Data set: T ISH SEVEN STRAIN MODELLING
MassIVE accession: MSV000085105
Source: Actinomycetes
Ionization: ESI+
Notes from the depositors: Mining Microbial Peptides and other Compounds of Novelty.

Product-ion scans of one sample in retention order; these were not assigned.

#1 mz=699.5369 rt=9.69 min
109.098 2
123.119 3
137.074 2
180.158 2
199.132 3
261.267 2
283.263 100
284.269 18
285.271 4
309.152 2
311.295 82
312.298 22
323.253 3
339.277 2
345.261 2
471.274 2
507.288 2
533.436 2
604.494 2
648.231 2
697.522 3
699.541 45

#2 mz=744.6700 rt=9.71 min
95.056 4
133.086 4
142.942 5
160.042 3
179.145 6
186.886 3
278.255 4
283.187 4
283.263 100
284.266 18
301.209 5
309.274 29
310.275 5
311.295 64
312.298 22
313.304 6
337.242 3
391.184 4
741.522 4
741.566 4
742.569 5
744.671 15

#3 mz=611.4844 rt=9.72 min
98.104 5
99.083 7
127.110 5
172.012 5
173.137 5
281.295 5
283.269 5
309.286 5
309.320 5
310.310 12
339.288 16
343.225 5
355.285 6
366.105 6
377.135 5
411.360 6
414.227 5
483.340 5
577.515 9
609.432 5
609.473 9
611.483 100

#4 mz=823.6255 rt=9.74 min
124.086 5
126.069 3
149.132 3
179.079 4
184.147 3
198.081 3
205.051 3
238.149 4
310.283 3
321.241 4
356.219 3
430.296 3
448.415 3
539.346 4
574.324 4
587.336 3
655.317 4
688.401 3
819.661 5
820.668 6
821.611 52
823.626 100

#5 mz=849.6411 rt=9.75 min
99.084 3
123.041 2
165.013 2
176.071 2
218.156 2
219.145 2
242.865 2
253.146 2
271.221 2
283.264 4
308.110 2
309.274 3
310.279 4
311.295 2
376.308 2
450.057 2
676.586 2
680.941 2
683.476 4
723.516 3
847.628 30
849.638 100

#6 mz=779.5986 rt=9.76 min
199.134 2
255.168 1
268.168 2
283.281 2
311.300 2
321.245 2
323.270 1
335.171 2
352.208 2
371.189 2
604.516 2
635.512 2
647.461 2
648.476 2
661.526 2
721.594 5
722.595 4
723.603 3
775.646 4
776.638 4
777.582 38
779.598 100

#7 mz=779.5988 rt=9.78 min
124.122 2
142.938 5
187.114 2
199.146 2
231.252 2
283.257 2
287.011 2
325.271 2
330.164 3
485.267 2
493.253 3
497.336 2
559.473 2
661.407 2
721.591 11
722.573 3
775.632 4
776.601 7
776.646 7
777.588 40
777.652 9
779.598 100

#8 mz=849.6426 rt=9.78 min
117.092 5
157.088 2
164.923 3
228.098 2
253.177 2
265.241 2
283.259 4
284.261 2
297.282 3
299.067 2
307.254 3
309.281 5
310.280 3
317.280 2
323.261 2
352.200 2
429.185 2
569.387 4
673.259 2
845.580 2
847.622 58
849.641 100

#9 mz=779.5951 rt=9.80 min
169.076 3
179.181 2
211.172 3
247.240 3
284.269 3
287.149 2
305.243 4
309.283 2
310.283 5
384.291 2
416.222 2
455.341 2
495.338 6
579.433 3
584.368 2
649.451 3
721.586 8
722.602 4
775.635 8
776.608 29
777.586 100
779.602 57

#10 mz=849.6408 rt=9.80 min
142.942 4
150.067 3
163.152 3
216.141 3
227.201 25
228.201 4
262.251 4
283.262 12
295.248 3
305.245 4
309.279 7
341.201 3
435.303 3
439.344 3
458.266 3
569.381 3
661.530 3
724.587 3
735.484 3
778.645 3
847.624 100
849.639 83

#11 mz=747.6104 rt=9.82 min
283.264 4
284.269 2
309.278 3
310.279 1
311.292 3
312.297 2
745.505 1
747.609 100

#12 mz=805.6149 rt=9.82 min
111.120 2
125.057 1
169.078 2
169.120 1
181.085 1
199.094 1
259.147 2
283.264 3
284.261 3
289.230 2
310.279 3
311.301 1
323.251 2
589.478 2
617.510 2
621.321 2
635.521 7
636.529 4
721.613 1
773.539 2
803.600 43
805.617 100

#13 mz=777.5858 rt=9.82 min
176.065 2
186.088 2
255.231 2
257.185 2
260.162 2
283.268 6
284.262 3
309.272 5
331.235 2
496.345 2
563.530 2
564.306 2
594.572 2
618.370 2
645.453 2
707.411 2
762.999 2
773.620 3
774.654 4
775.564 3
775.647 32
777.586 100

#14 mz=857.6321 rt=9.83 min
144.081 1
191.137 1
199.171 1
227.202 5
228.203 4
283.264 8
284.267 4
307.254 2
309.290 1
323.267 2
418.223 1
526.448 1
545.473 1
550.695 1
627.396 1
631.468 1
636.599 1
654.607 1
679.604 1
696.605 2
790.571 1
857.632 100

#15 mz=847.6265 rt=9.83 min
111.115 3
142.940 6
151.070 3
174.053 4
193.052 3
198.089 3
227.200 21
283.258 15
309.283 18
321.263 4
325.275 3
411.250 3
413.338 3
417.222 3
457.252 4
491.132 3
537.267 4
555.231 3
642.405 3
731.452 3
845.621 7
847.622 100

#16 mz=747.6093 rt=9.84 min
283.263 2
284.264 1
309.279 3
310.280 1
311.291 2
745.497 1
745.529 1
745.590 1
747.609 100

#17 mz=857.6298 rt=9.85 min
110.070 2
115.073 3
131.032 2
168.101 2
173.117 2
199.165 3
227.203 11
228.204 11
230.215 2
261.225 2
262.257 2
276.228 2
283.260 4
284.263 3
285.265 3
323.252 3
510.221 2
587.347 2
636.596 4
655.590 2
789.441 2
857.631 100

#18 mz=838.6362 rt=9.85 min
175.136 4
184.099 3
203.037 4
226.959 3
284.263 4
303.132 3
307.178 3
309.280 8
323.259 9
331.252 3
336.309 3
341.195 4
383.337 3
409.398 7
482.046 4
497.236 4
616.503 4
678.624 3
835.635 5
836.612 8
836.661 8
838.635 100

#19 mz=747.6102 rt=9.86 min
283.261 1
309.278 2
310.281 1
311.292 1
745.518 1
747.610 100

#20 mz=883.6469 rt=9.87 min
139.072 1
227.165 2
227.200 11
228.202 4
229.205 4
254.998 1
273.258 1
283.262 10
284.264 2
303.232 11
304.229 1
309.275 6
310.280 7
311.283 2
342.196 1
354.254 1
373.179 1
409.403 3
508.370 1
814.640 1
880.698 1
883.647 100

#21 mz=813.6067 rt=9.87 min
142.937 1
161.137 1
227.199 6
228.204 2
229.206 1
255.229 1
262.254 1
280.260 1
283.262 4
284.269 4
287.147 1
298.263 1
309.277 3
311.298 1
441.334 1
636.582 3
637.597 1
654.593 1
661.540 1
687.396 1
809.607 1
813.605 100

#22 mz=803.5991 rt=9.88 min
133.084 3
142.938 19
154.081 3
193.198 4
215.042 3
223.104 4
227.197 14
265.205 4
283.264 19
295.226 3
298.272 3
309.276 9
311.299 3
323.254 8
327.276 4
537.415 3
541.183 3
635.548 4
636.520 5
681.434 3
801.608 48
803.599 100

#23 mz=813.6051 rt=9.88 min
116.069 1
225.108 1
227.199 3
228.204 3
262.248 1
280.267 1
283.264 3
284.265 3
285.268 1
309.279 2
310.282 1
311.290 1
356.350 1
389.267 1
636.600 2
637.620 1
654.595 1
809.644 1
810.663 1
813.606 100

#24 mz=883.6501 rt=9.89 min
107.086 3
140.069 2
177.117 3
183.141 3
227.200 7
228.205 9
283.264 9
303.236 4
304.236 4
309.279 6
310.283 4
321.251 3
337.219 2
347.249 3
410.273 3
521.337 3
635.510 4
643.516 3
879.666 3
880.646 4
881.682 3
883.647 100

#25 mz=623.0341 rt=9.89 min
125.988 6
287.950 11
289.940 9
291.938 10
311.952 7
329.966 6
331.956 8
351.959 12
352.946 5
353.955 12
393.971 24
413.977 18
415.975 18
416.965 6
455.980 16
475.993 27
477.991 33
540.005 78
541.011 15
558.018 38
559.025 6
623.029 100

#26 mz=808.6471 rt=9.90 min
105.066 3
117.094 4
125.020 4
133.078 3
141.092 3
199.170 20
208.183 3
227.201 100
228.205 16
251.257 3
283.262 59
284.268 12
285.262 3
305.143 3
311.293 19
312.290 7
634.369 3
804.609 3
805.528 3
805.621 7
806.613 19
806.676 4

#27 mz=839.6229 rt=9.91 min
158.962 1
164.925 1
199.163 1
227.200 5
228.204 2
229.210 1
283.264 8
284.264 1
284.815 1
285.219 1
303.231 5
304.234 1
309.278 4
310.282 4
311.291 1
323.253 1
416.187 1
615.500 1
617.538 1
661.364 1
836.675 2
839.622 100

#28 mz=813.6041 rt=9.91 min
123.080 5
199.169 8
227.202 11
262.248 15
280.263 15
281.266 5
283.260 7
287.254 5
298.265 6
307.262 5
309.278 6
316.999 7
323.257 9
617.513 5
618.592 7
636.595 14
637.599 11
654.608 9
809.625 5
810.635 15
811.612 8
813.605 100

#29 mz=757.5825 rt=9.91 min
142.944 4
152.087 4
181.122 3
239.189 4
266.183 3
284.266 3
300.951 3
309.285 10
311.287 5
323.254 6
325.277 5
335.272 3
409.407 5
477.303 4
561.448 3
615.490 11
616.508 4
617.512 25
618.520 6
691.024 3
755.547 9
757.583 100

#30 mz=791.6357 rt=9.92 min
144.084 2
151.160 2
163.153 3
164.919 5
173.160 2
196.097 3
227.199 12
243.126 3
246.832 2
253.932 2
283.259 14
284.266 6
309.283 5
323.266 3
403.784 2
603.489 3
625.463 2
693.548 2
734.534 3
788.576 4
789.625 7
791.635 100

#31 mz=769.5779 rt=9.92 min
227.199 2
228.209 1
283.265 2
284.263 2
309.279 2
310.280 1
311.297 1
323.262 1
765.615 1
766.633 1
767.579 1
767.621 1
769.579 100

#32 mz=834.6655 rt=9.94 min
133.103 2
153.125 2
164.917 2
165.161 2
213.158 2
221.142 2
225.189 2
227.201 100
228.202 12
243.154 1
253.219 7
255.229 2
283.262 4
291.267 2
298.130 2
309.278 78
310.282 20
311.286 3
353.305 2
664.502 2
763.597 1
770.588 1

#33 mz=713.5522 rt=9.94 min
121.102 3
161.101 4
237.150 4
243.122 4
283.264 14
287.277 3
309.276 5
311.298 5
312.302 3
313.270 5
339.297 5
363.170 3
409.227 3
410.397 3
458.231 3
531.313 3
607.463 3
617.517 18
618.519 6
650.598 4
711.524 6
713.556 100

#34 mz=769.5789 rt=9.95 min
192.147 1
199.170 1
227.203 3
239.197 1
264.269 3
273.258 1
283.254 4
284.267 1
294.289 1
295.247 1
309.279 7
310.284 3
311.286 1
312.295 2
437.203 1
603.323 1
633.519 1
765.628 1
766.631 1
767.582 2
767.623 1
769.578 100

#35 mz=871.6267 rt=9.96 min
132.983 2
137.101 2
142.941 2
164.924 2
175.139 2
230.084 2
283.261 3
303.229 3
304.230 3
309.283 9
310.276 6
311.295 2
469.345 2
587.527 2
707.448 2
804.544 2
867.638 2
867.698 4
868.663 7
868.692 9
869.679 10
871.628 100

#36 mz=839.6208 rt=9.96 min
133.083 4
193.155 3
227.205 8
229.139 3
255.229 3
304.115 3
309.120 3
309.277 8
310.288 4
324.257 5
330.992 3
335.309 4
341.191 3
376.313 3
561.271 4
617.506 8
779.595 4
780.538 3
835.662 5
836.664 8
837.647 5
839.624 100

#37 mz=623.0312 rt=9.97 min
125.989 7
204.970 6
250.981 5
269.936 9
331.955 6
351.965 7
352.956 5
393.979 27
395.973 8
409.407 8
413.973 14
415.967 13
455.987 18
457.977 9
475.994 24
477.989 39
478.977 6
540.006 95
541.004 14
558.019 44
559.005 7
623.031 100

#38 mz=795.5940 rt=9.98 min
227.201 2
228.205 1
229.208 1
283.262 2
303.232 1
309.280 2
310.281 1
311.287 1
791.631 1
792.640 2
793.629 1
795.594 100

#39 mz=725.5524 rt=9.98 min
124.118 1
164.921 1
217.192 1
228.204 1
243.114 1
246.226 1
283.264 1
284.270 1
309.279 2
311.292 1
344.256 1
469.313 1
485.377 1
605.344 1
661.549 1
677.445 1
685.447 1
721.587 3
722.601 7
723.498 1
723.606 2
725.553 100

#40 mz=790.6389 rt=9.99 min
137.130 2
164.923 3
217.198 2
227.060 2
227.200 99
228.206 19
253.211 2
265.246 2
266.253 2
271.226 3
271.251 2
281.248 2
283.259 6
309.219 2
309.278 100
310.281 23
311.296 2
323.253 2
324.250 1
448.302 2
644.523 2
790.634 4

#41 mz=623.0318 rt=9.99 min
204.974 7
247.932 6
269.933 6
287.944 10
289.946 9
290.931 6
291.933 6
331.954 11
351.957 17
393.969 20
413.980 10
415.971 13
455.986 26
457.982 6
475.993 31
477.987 30
540.007 89
541.009 12
558.014 53
559.019 6
621.509 13
623.029 100

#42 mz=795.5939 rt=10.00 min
127.073 2
164.918 3
184.072 2
218.072 2
218.916 1
227.198 3
228.204 2
255.221 2
283.261 5
309.292 2
447.010 1
570.179 2
617.517 2
618.510 2
687.373 1
737.460 1
781.062 1
791.638 5
792.554 2
792.629 6
793.632 6
795.596 100

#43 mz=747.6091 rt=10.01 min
190.163 1
201.110 1
211.164 1
227.197 10
228.181 1
281.255 1
283.260 2
284.264 1
303.231 1
309.279 10
310.287 1
311.288 2
312.290 1
337.306 1
343.131 1
495.306 1
496.339 1
572.348 1
745.494 1
745.546 1
745.607 1
747.610 100

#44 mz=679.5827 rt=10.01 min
278.246 1
284.267 2
676.502 1
677.569 83
679.582 100

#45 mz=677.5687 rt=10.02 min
227.205 1
255.229 1
261.227 1
278.255 1
283.264 10
284.265 3
311.299 1
312.301 1
675.466 2
675.522 1
677.568 100

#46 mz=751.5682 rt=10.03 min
227.202 1
283.261 1
303.233 1
309.282 2
310.283 1
747.607 11
748.615 13
749.621 11
751.567 100

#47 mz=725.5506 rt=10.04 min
142.938 13
161.024 6
164.917 38
173.077 8
251.216 6
281.228 6
283.258 12
301.139 7
303.225 6
309.276 25
310.283 7
311.283 7
382.993 7
392.206 6
485.267 6
661.534 15
685.439 6
721.598 8
722.604 38
723.543 9
723.603 14
725.546 100

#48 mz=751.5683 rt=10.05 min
100.087 1
142.939 1
158.911 1
175.033 1
227.196 1
228.210 1
283.261 1
309.278 1
310.275 1
313.274 1
335.223 1
399.248 1
577.509 1
685.462 1
713.526 1
747.607 13
748.615 22
748.717 1
748.792 1
749.620 16
749.759 1
751.568 100

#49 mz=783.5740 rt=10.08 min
105.071 2
132.099 4
145.069 2
184.888 3
190.895 2
225.158 2
241.238 2
285.132 2
299.942 2
307.341 2
309.277 8
310.281 3
311.296 2
327.179 3
381.378 3
643.522 10
644.522 4
779.595 7
779.637 7
780.602 16
781.615 41
783.573 100

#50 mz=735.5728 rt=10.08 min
95.087 4
142.938 100
144.933 7
160.953 5
161.015 4
283.255 7
321.246 4
339.286 5
361.294 5
374.022 5
569.471 4
617.512 32
618.518 12
677.565 15
678.600 4
679.582 4
731.618 9
732.615 16
733.474 4
733.576 6
733.630 5
735.571 47

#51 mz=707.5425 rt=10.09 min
142.939 1
303.232 1
309.278 1
587.513 1
704.589 2
705.601 55
707.543 100

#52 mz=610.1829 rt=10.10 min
149.049 14
167.054 43
221.082 22
237.109 9
239.095 66
240.099 11
268.987 11
281.049 14
285.010 48
299.058 73
300.059 41
301.054 12
303.027 23
344.975 23
355.068 100
356.074 47
357.071 25
400.983 12
415.043 13
418.999 33
419.986 13
420.994 23

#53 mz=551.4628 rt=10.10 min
107.970 4
128.073 5
189.018 3
208.916 3
210.147 3
218.180 3
227.017 4
245.138 4
247.005 3
259.089 4
259.117 3
265.109 4
277.080 3
277.293 3
278.980 3
283.271 3
349.186 3
357.150 3
430.987 3
472.262 3
489.925 3
551.461 100

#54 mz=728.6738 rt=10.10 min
137.136 9
156.100 11
164.919 23
195.122 9
209.771 9
227.211 11
228.089 9
283.265 40
298.247 11
309.280 100
310.281 27
311.290 21
312.308 11
318.311 9
434.296 10
477.396 11
489.308 9
588.513 11
659.530 9
661.529 10
690.557 9
728.679 12

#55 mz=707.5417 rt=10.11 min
142.937 2
551.313 1
703.589 2
704.540 1
704.587 4
705.513 1
705.599 93
707.543 100

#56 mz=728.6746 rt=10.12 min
95.083 14
135.077 13
135.115 16
227.205 22
228.213 14
276.165 13
283.265 56
301.218 13
309.274 100
310.280 25
311.290 36
323.261 16
394.230 13
587.521 18
588.506 13
600.339 12
630.496 11
632.524 14
659.534 14
661.531 23
688.987 12
725.541 16

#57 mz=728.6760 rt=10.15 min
107.086 7
134.103 6
156.073 7
164.916 12
206.138 6
209.105 7
225.183 6
227.207 6
233.220 7
251.122 6
254.222 8
277.212 13
283.268 27
309.278 100
310.282 47
311.291 17
369.032 8
585.494 8
587.506 19
603.532 7
725.557 14
726.550 17

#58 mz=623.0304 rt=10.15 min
131.959 6
266.927 10
274.926 8
287.956 12
289.946 9
325.326 9
329.959 12
331.958 11
351.964 13
393.972 14
413.982 14
415.968 16
455.986 20
457.982 9
475.992 37
477.989 34
479.000 6
540.006 100
558.017 36
602.016 9
621.499 8
623.032 81

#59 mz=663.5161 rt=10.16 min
120.088 1
136.058 1
175.038 1
212.993 1
233.075 1
265.114 1
282.281 1
297.184 1
333.099 1
389.253 1
394.172 1
414.372 1
447.281 1
505.330 1
535.329 1
603.541 2
603.590 1
604.544 1
661.416 1
661.497 1
661.542 3
663.516 100

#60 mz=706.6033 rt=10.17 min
97.099 2
133.100 2
142.946 3
197.080 1
220.160 2
249.086 2
319.229 2
339.292 2
371.169 2
423.327 2
480.355 1
495.265 3
551.341 5
569.303 2
587.503 4
588.515 2
665.472 1
703.482 1
703.586 80
704.502 2
704.586 39
706.601 100

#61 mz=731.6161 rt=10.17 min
115.078 3
142.937 2
158.995 2
164.921 5
175.032 2
180.965 2
227.195 3
246.223 2
303.120 2
310.292 2
326.313 1
377.202 1
497.025 1
587.495 2
601.478 2
631.518 2
631.573 2
633.511 2
661.556 3
677.569 3
729.585 3
731.613 100

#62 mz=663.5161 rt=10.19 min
95.085 1
101.060 1
176.066 1
187.166 1
216.097 1
243.219 1
265.218 1
284.285 1
389.284 1
423.407 1
426.793 1
447.283 1
448.313 1
493.101 1
505.329 1
563.386 1
603.542 2
622.074 1
660.066 1
660.510 1
661.530 6
663.516 100

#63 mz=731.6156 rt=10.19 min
139.112 1
149.134 1
158.963 2
200.100 2
217.188 2
245.157 2
269.101 1
281.110 2
283.270 3
309.276 5
310.277 3
321.231 2
357.123 2
359.164 1
365.147 2
439.330 2
587.492 2
588.502 2
589.500 2
677.552 3
729.594 3
731.615 100
